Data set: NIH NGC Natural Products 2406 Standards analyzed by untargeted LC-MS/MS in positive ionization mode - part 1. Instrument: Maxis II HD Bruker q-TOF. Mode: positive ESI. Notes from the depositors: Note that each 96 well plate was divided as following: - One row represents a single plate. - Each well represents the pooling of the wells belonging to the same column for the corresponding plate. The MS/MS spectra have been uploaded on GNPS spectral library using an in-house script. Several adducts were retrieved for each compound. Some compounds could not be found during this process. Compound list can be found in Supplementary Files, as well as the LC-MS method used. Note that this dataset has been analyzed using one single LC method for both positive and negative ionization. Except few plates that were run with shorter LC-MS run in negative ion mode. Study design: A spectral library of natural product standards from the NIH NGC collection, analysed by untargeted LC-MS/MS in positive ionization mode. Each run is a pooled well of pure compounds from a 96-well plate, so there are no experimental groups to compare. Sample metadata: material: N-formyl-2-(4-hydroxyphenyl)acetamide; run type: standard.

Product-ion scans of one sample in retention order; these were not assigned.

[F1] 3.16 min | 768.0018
250.180[100];
251.183[20];
272.162[39];
324.148[43];
393.743[35];
402.745[59];
403.248[28];
518.330[40];
518.830[36];
555.311[31]

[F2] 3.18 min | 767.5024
152.071[13];
180.105[9];
199.080[11];
250.182[100];
272.160[12];
322.252[9];
324.142[16];
498.043[10];
518.829[12];
555.310[11]

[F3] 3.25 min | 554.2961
155.084[43];
157.102[100];
171.080[36];
208.132[37];
227.108[43];
239.108[55];
269.149[55];
279.138[37];
315.163[41];
399.223[42]

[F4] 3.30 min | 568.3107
131.085[41];
143.084[49];
181.102[32];
195.118[32];
223.112[33];
259.133[100];
265.159[29];
293.153[29];
311.164[49];
329.176[34]

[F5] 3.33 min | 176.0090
76.999[8];
77.987[11];
86.001[22];
86.992[10];
95.009[100];
104.013[17];
107.000[10];
116.006[44];
125.012[6];
146.006[9]

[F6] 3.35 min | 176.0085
77.001[6];
86.004[33];
87.092[5];
95.008[100];
95.998[6];
97.997[7];
104.015[17];
107.001[7];
116.006[30];
146.011[5]

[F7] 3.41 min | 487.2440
119.085[39];
131.086[27];
136.041[97];
145.100[25];
159.119[45];
164.036[100];
175.149[57];
201.166[75];
219.176[35];
269.078[74]

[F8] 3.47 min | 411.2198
79.020[100];
107.090[15];
145.098[17];
251.177[15];
269.188[28];
285.183[15];
297.187[55];
304.054[10];
315.197[31];
333.213[33]

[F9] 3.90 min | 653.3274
119.084[24];
131.086[20];
143.112[19];
159.117[65];
183.099[20];
219.102[31];
237.114[100];
295.168[68];
296.173[31];
313.178[43]

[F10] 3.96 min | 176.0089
86.001[21];
86.995[10];
95.008[100];
104.013[29];
107.007[7];
116.007[23];
116.097[10];
125.011[8];
137.004[17];
146.004[6]

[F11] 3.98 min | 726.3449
159.081[4];
165.058[5];
191.083[3];
191.107[5];
219.101[67];
220.105[12];
237.037[3];
237.112[100];
238.116[15];
726.348[87]

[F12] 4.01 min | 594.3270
105.068[28];
143.085[46];
145.098[43];
157.103[33];
159.116[29];
183.076[39];
193.098[30];
277.156[38];
295.170[100];
313.176[28]

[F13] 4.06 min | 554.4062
149.066[6];
165.055[7];
177.051[4];
191.106[9];
204.060[5];
219.101[75];
220.107[6];
237.112[75];
238.117[11];
554.404[100]

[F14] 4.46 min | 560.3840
121.079[16];
127.049[21];
131.073[23];
135.105[17];
159.116[25];
164.095[16];
199.111[16];
204.081[20];
247.205[20];
560.380[100]

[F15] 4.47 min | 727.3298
167.070[31];
193.086[5];
219.102[70];
220.105[7];
237.111[100];
238.114[13];
333.136[5];
403.176[22];
473.215[11];
491.226[6]

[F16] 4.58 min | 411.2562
79.020[100];
97.003[6];
121.103[14];
143.091[6];
157.109[5];
169.101[10];
171.080[6];
191.183[5];
223.152[5];
239.141[5]

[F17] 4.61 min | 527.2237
121.029[7];
142.073[8];
152.950[7];
163.145[7];
190.047[9];
239.083[9];
259.088[13];
286.182[8];
498.831[10];
527.224[100]

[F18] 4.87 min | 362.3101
79.021[30];
88.076[3];
89.078[2];
122.087[2];
252.877[2];
284.296[100];
285.300[17]

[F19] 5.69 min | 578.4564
107.085[22];
109.100[39];
135.117[27];
163.148[49];
191.178[33];
241.193[30];
385.274[31];
543.421[34];
561.432[100];
562.427[31]

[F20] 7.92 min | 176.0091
76.999[9];
86.004[57];
86.995[9];
95.009[100];
96.001[7];
104.015[32];
116.006[34];
125.011[10];
137.002[4];
146.007[11]

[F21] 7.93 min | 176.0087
77.000[9];
86.003[47];
86.994[9];
95.009[100];
95.999[14];
104.014[31];
107.001[6];
116.005[22];
125.011[11];
146.008[14]

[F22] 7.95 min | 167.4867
91.984[10];
99.007[16];
100.001[100];
100.991[20];
101.998[28];
102.970[20];
108.016[28];
109.006[37];
138.989[17];
157.970[11]

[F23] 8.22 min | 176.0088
77.988[11];
86.003[56];
86.994[19];
95.009[100];
96.009[13];
104.013[35];
107.000[17];
116.006[40];
116.046[7];
125.011[38]
